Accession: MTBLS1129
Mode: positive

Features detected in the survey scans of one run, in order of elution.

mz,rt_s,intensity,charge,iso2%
487.110,20,1.4e4,-,-
503.086,20,1.3e4,-,-
319.020,20,1.2e4,-,-
419.122,20,1.2e4,-,-
394.878,20,1.1e4,-,-
196.048,20,1.6e4,-,-
197.102,20,1.1e4,-,-
196.877,21,3.0e4,-,-
203.932,21,1.2e4,-,-
214.850,21,1.0e4,-,-
180.904,21,7.2e3,-,-
156.885,21,5.4e3,-,-
175.357,21,3.3e4,-,-
162.955,21,3.0e4,-,-
432.225,21,2.8e4,-,-
157.108,21,1.3e4,-,-
321.896,21,8.3e3,-,-
366.905,21,8.2e3,-,-
341.989,21,6.1e3,-,-
357.963,21,4.3e3,-,-
369.029,21,3.6e4,-,-
348.936,21,3.3e4,-,-
189.134,21,2.9e4,-,-
364.909,21,2.9e4,-,-
441.181,21,2.0e4,-,-
332.958,21,1.7e4,-,-
185.959,21,1.6e4,-,-
495.937,21,1.6e4,-,-
532.004,21,1.5e4,-,-
353.054,21,1.2e4,-,-
169.985,21,8.4e3,-,-
350.930,21,7.3e3,-,-
497.928,21,4.4e3,-,-
93.043,21,4.3e3,-,-
124.999,22,3.3e4,-,-
137.070,22,2.3e4,-,-
241.032,22,1.5e4,-,-
414.006,22,1.2e4,-,-
430.011,22,9.8e3,-,-
435.988,22,7.4e3,-,-
347.038,22,7.0e3,-,-
86.095,22,6.7e3,-,-
331.072,22,6.6e3,-,-
510.017,22,5.2e3,-,-
276.157,22,2.6e4,-,-
304.164,22,1.6e4,-,-
102.054,22,1.4e4,-,-
126.021,22,1.2e4,-,-
113.070,22,1.2e4,-,-
298.995,22,1.0e4,-,-
283.020,22,9.8e3,-,-
255.065,22,9.1e3,-,-
527.077,22,9.0e3,-,-
313.053,22,7.3e3,-,-
115.085,22,6.0e3,-,-
240.054,22,5.8e3,-,-
467.968,22,5.5e3,-,-
511.106,22,5.0e3,-,-
220.081,22,4.4e3,-,-
335.075,22,4.4e3,-,-
489.122,22,1.6e4,-,-
340.022,22,6.9e3,-,-
344.087,22,6.4e3,-,-
345.106,22,6.3e3,-,-
409.002,22,5.6e3,-,-
314.112,22,5.3e3,-,-
336.952,22,4.3e3,-,-
746.221,22,3.5e4,1,12
129.065,22,2.6e4,-,-
292.104,22,2.6e4,-,-
730.245,22,2.2e4,1,-
114.065,22,2.0e4,-,-
203.410,22,1.9e4,-,-
261.104,22,1.7e4,-,-
568.190,22,1.3e4,1,-
262.097,22,1.2e4,-,-
310.115,22,1.1e4,-,-
381.083,22,7.6e3,-,-
381.964,22,7.3e3,-,-
585.167,22,6.4e3,1,-
235.093,22,5.6e3,-,-
584.167,23,3.8e4,1,10
146.117,23,3.7e4,-,-
274.093,23,2.9e4,1,-
332.097,23,2.5e4,-,-
260.172,23,1.5e4,-,-
171.148,23,6.2e3,-,-
471.019,23,6.1e3,-,-
386.028,23,5.4e3,-,-
192.122,23,4.8e3,-,-
102.091,23,2.9e4,-,-
244.082,23,2.4e4,-,-
689.221,23,2.1e4,1,-
317.195,23,2.0e4,-,-
138.055,23,1.1e4,-,-
70.064,23,7.0e3,-,-
251.996,23,6.0e3,-,-
369.251,23,5.7e3,-,-
326.959,23,4.6e3,-,-
422.109,23,4.3e3,-,-
415.052,23,1.6e4,-,-
228.978,23,1.5e4,-,-
409.016,23,1.3e4,-,-
375.219,23,7.4e3,1,-
518.270,23,6.6e3,-,-
441.044,23,6.4e3,-,-
346.043,23,6.4e3,-,-
469.003,23,5.7e3,-,-
431.242,23,4.6e3,-,-
327.071,24,3.5e4,1,-
146.026,24,3.3e4,-,-
176.038,24,2.9e4,-,-
277.103,24,2.2e4,-,-
431.047,24,2.1e4,1,-
150.077,24,1.9e4,-,-
188.128,24,1.9e4,-,-
361.188,24,1.6e4,-,-
112.049,24,1.6e4,-,-
186.112,24,1.6e4,-,-
390.082,24,1.5e4,-,-
187.107,24,1.4e4,-,-
173.092,24,1.3e4,-,-
245.115,24,1.2e4,-,-
316.105,24,1.2e4,-,-
334.116,24,1.1e4,-,-
362.017,24,9.7e3,-,-
330.061,24,9.3e3,-,-
136.061,24,7.9e3,-,-
374.109,24,7.5e3,-,-
139.086,24,7.4e3,-,-
324.060,24,7.2e3,-,-
100.020,24,7.1e3,-,-
167.116,24,6.2e3,-,-
314.086,24,6.2e3,-,-
413.033,24,5.9e3,-,-
325.054,24,5.7e3,-,-
374.215,24,5.7e3,-,-
405.205,24,5.5e3,-,-
365.028,24,4.9e3,-,-
286.151,24,4.8e3,-,-
357.079,24,4.7e3,-,-
343.065,24,4.7e3,-,-
341.051,24,4.7e3,-,-
360.226,24,4.4e3,-,-
172.132,24,9.2e3,-,-
234.908,24,5.9e3,-,-
267.059,24,5.6e3,-,-
332.886,24,4.3e3,-,-
254.011,25,7.4e3,-,-
283.985,25,6.4e3,-,-
176.121,25,1.6e4,1,-
175.255,25,8.3e3,-,-
262.133,25,7.7e3,-,-
136.931,26,2.9e4,-,-
316.997,26,1.2e4,-,-
161.979,26,1.0e4,1,-
147.112,26,8.0e3,-,-
275.936,26,6.8e3,-,-
193.931,26,9.9e3,1,-
204.997,26,9.1e3,-,-
292.200,26,4.5e3,-,-
130.526,27,5.2e3,-,-
248.958,27,6.6e3,-,-
169.036,27,5.9e3,-,-
195.968,28,2.1e4,-,-
431.047,28,1.4e4,1,-
270.952,28,9.2e3,-,-
207.986,28,4.5e3,-,-
172.976,28,5.1e3,-,-
179.990,29,4.8e3,-,-
218.983,29,1.2e4,-,-
139.531,29,4.5e3,-,-
313.019,29,5.8e3,-,-
157.024,30,4.5e3,-,-
223.962,30,4.4e3,-,-
143.996,30,3.2e4,-,-
128.950,30,1.3e4,-,-
128.019,30,9.0e3,-,-
110.008,31,1.7e4,-,-
159.969,31,5.1e3,-,-
142.975,31,4.4e3,-,-
141.958,31,1.9e4,-,-
334.116,31,4.8e3,-,-
316.104,31,4.8e3,-,-
97.991,31,3.5e4,-,-
141.001,31,2.1e4,-,-
77.039,31,2.1e4,-,-
131.086,31,1.9e4,-,-
151.034,31,9.2e3,-,-
202.040,32,1.7e4,-,-
160.133,32,2.1e4,1,-
254.004,32,8.1e3,-,-
176.122,32,5.0e3,-,-
267.059,32,3.4e4,-,-
268.060,32,2.3e4,-,-
390.988,32,1.3e4,-,-
181.009,32,9.7e3,-,-
398.925,32,5.3e3,-,-
238.017,32,5.2e3,-,-
246.064,32,4.6e3,-,-
212.963,32,4.4e3,-,-
327.068,33,3.7e4,-,-
371.112,33,3.3e4,1,-
186.112,33,2.5e4,1,-
112.051,33,2.4e4,-,-
192.009,33,2.4e4,-,-
210.020,33,1.8e4,-,-
431.041,33,1.5e4,1,-
313.052,33,1.5e4,-,-
331.047,33,1.5e4,-,-
361.182,33,1.3e4,-,-
189.125,33,1.2e4,-,-
150.983,33,1.2e4,-,-
269.072,33,1.0e4,-,-
96.009,33,9.5e3,-,-
209.057,33,8.1e3,-,-
283.034,33,8.0e3,-,-
415.048,33,7.0e3,1,-
207.982,33,7.0e3,-,-
392.131,33,6.8e3,-,-
172.133,33,6.5e3,-,-
517.264,33,6.0e3,-,-
380.999,33,5.4e3,-,-
346.036,33,4.9e3,-,-
474.031,33,4.5e3,-,-
302.133,33,4.3e3,-,-
262.130,33,2.4e4,1,-
319.009,33,1.2e4,-,-
324.057,33,1.2e4,-,-
368.993,33,7.3e3,-,-
139.087,33,6.5e3,-,-
375.009,33,5.0e3,-,-
192.160,33,4.8e3,-,-
201.007,33,3.9e4,-,-
110.013,33,3.4e4,-,-
237.030,33,3.2e4,-,-
170.013,33,2.3e4,1,-
128.986,33,2.0e4,-,-
188.024,33,2.0e4,-,-
309.049,33,2.0e4,1,-
236.073,33,1.1e4,-,-
173.012,33,8.9e3,-,-
316.991,33,7.4e3,-,-
293.071,33,4.6e3,-,-
304.960,33,4.5e3,-,-
226.961,34,3.1e4,-,-
113.964,34,2.9e4,-,-
152.003,34,2.8e4,1,-
110.976,34,2.7e4,-,-
136.025,34,1.8e4,-,-
297.013,34,1.2e4,-,-
252.988,34,8.0e3,-,-
154.035,34,6.6e3,-,-
315.022,34,5.6e3,-,-
244.971,34,4.8e3,-,-
261.057,34,4.5e3,-,-
346.998,34,1.3e4,-,-
260.043,34,5.7e3,-,-
145.049,34,5.2e3,-,-
285.981,34,8.7e3,-,-
337.055,34,1.3e4,-,-
96.045,34,9.8e3,-,-
87.027,34,7.9e3,-,-
249.049,34,6.6e3,-,-
302.971,34,5.6e3,-,-
406.147,34,5.0e3,-,-
249.046,35,6.9e3,-,-
422.014,35,5.2e3,-,-
308.065,35,5.1e3,-,-
298.507,35,4.4e3,-,-
160.030,35,1.0e4,-,-
317.539,35,8.4e3,2,-
460.078,35,5.8e3,1,-
224.042,36,1.7e4,-,-
401.063,36,1.4e4,1,-
300.008,36,1.3e4,-,-
288.029,36,1.0e4,2,-
94.040,36,9.9e3,-,-
393.024,36,7.5e3,1,-
360.016,36,6.8e3,2,-
279.092,36,5.6e3,-,-
208.978,36,5.2e3,-,-
177.026,36,5.1e3,-,-
436.049,36,4.9e3,1,-
316.013,36,4.8e3,-,-
205.021,36,3.5e4,1,13
193.004,36,3.4e4,-,-
295.061,36,2.2e4,-,-
138.671,36,2.1e4,-,-
156.020,36,2.1e4,2,-
120.020,36,1.7e4,1,-
292.000,36,1.5e4,2,-
341.057,36,1.4e4,1,17
236.970,36,1.3e4,-,-
138.782,36,1.1e4,-,-
327.003,36,1.1e4,-,-
347.007,36,7.9e3,-,-
239.009,36,7.9e3,-,-
216.020,36,6.7e3,-,-
208.974,36,5.2e3,-,-
329.041,36,4.8e3,-,-
165.025,36,4.7e3,-,-
296.056,36,4.6e3,-,-
447.068,36,4.6e3,1,-
237.989,36,2.2e4,-,-
108.514,36,9.7e3,-,-
88.001,36,6.0e3,-,-
117.520,37,1.1e4,-,-
290.976,37,4.6e3,-,-
166.073,37,1.6e4,-,-
229.155,38,1.1e4,1,-
258.946,38,5.1e3,-,-
134.118,38,4.4e3,-,-
154.992,39,5.3e3,-,-
281.020,40,6.4e3,-,-
510.008,41,1.4e4,-,-
221.014,41,1.1e4,1,-
273.041,41,1.1e4,-,-
269.529,41,9.7e3,2,-
125.517,41,8.3e3,-,-
209.023,41,6.8e3,1,-
258.031,41,5.7e3,-,-
358.994,41,5.3e3,-,-
494.036,41,4.8e3,-,-
265.973,41,4.5e3,-,-
304.039,41,4.3e3,-,-
320.030,41,3.6e4,-,-
343.025,41,3.1e4,-,-
172.016,41,2.0e4,2,-
153.330,41,1.6e4,-,-
366.035,41,1.4e4,-,-
510.012,41,1.4e4,-,-
250.025,41,1.2e4,-,-
297.040,41,1.2e4,-,-
181.022,41,1.1e4,2,-
449.074,41,9.4e3,1,-
338.041,41,9.1e3,-,-
278.020,41,8.9e3,-,-
167.998,41,8.7e3,-,-
361.031,41,8.5e3,1,-
472.063,41,8.3e3,-,-
418.003,41,8.2e3,-,-
455.952,41,7.7e3,-,-
487.018,41,7.4e3,-,-
135.029,41,7.0e3,-,-
229.976,41,6.7e3,-,-
257.059,41,6.6e3,-,-
296.030,41,6.4e3,-,-
116.512,41,5.7e3,-,-
252.968,41,5.5e3,-,-
389.029,41,5.0e3,-,-
306.972,41,4.7e3,-,-
395.013,41,4.3e3,-,-
343.021,41,2.9e4,1,-
232.013,41,1.8e4,-,-
255.006,41,1.0e4,-,-
84.045,41,9.1e3,-,-
316.104,41,6.5e3,-,-
279.092,41,6.1e3,-,-
140.001,41,5.5e3,-,-
350.058,41,4.7e3,1,26
336.004,41,4.4e3,-,-
241.156,42,9.9e3,-,-
198.025,42,6.5e3,-,-
334.112,42,6.1e3,1,-
253.985,42,5.1e3,-,-
248.149,43,3.5e4,-,-
97.992,44,2.1e4,-,-
154.991,44,6.2e3,-,-
128.951,44,1.9e4,-,-
156.045,44,6.0e3,-,-
130.967,45,1.4e4,-,-
281.086,45,9.6e3,-,-
203.035,45,4.8e3,-,-
139.018,45,4.8e3,-,-
236.073,45,1.5e4,-,-
160.987,45,8.5e3,-,-
218.980,45,4.7e3,-,-
167.013,45,5.0e3,-,-
279.096,47,5.7e3,-,-
206.048,47,7.1e3,-,-
332.011,47,5.4e3,-,-
79.019,47,4.7e3,-,-
180.542,48,6.9e3,-,-
118.123,48,4.9e3,-,-
171.536,48,3.8e4,2,-
332.015,48,5.2e3,-,-
162.530,48,2.8e4,2,-
346.018,48,1.6e4,-,-
192.009,48,1.5e4,-,-
380.997,48,1.4e4,1,-
412.981,48,6.7e3,1,-
345.003,48,4.9e3,-,-
388.065,48,4.7e3,-,-
218.980,48,4.6e3,-,-
399.004,48,4.5e3,-,-
330.034,49,1.6e4,-,-
347.038,49,1.3e4,-,-
196.987,49,1.2e4,-,-
150.982,49,6.7e3,-,-
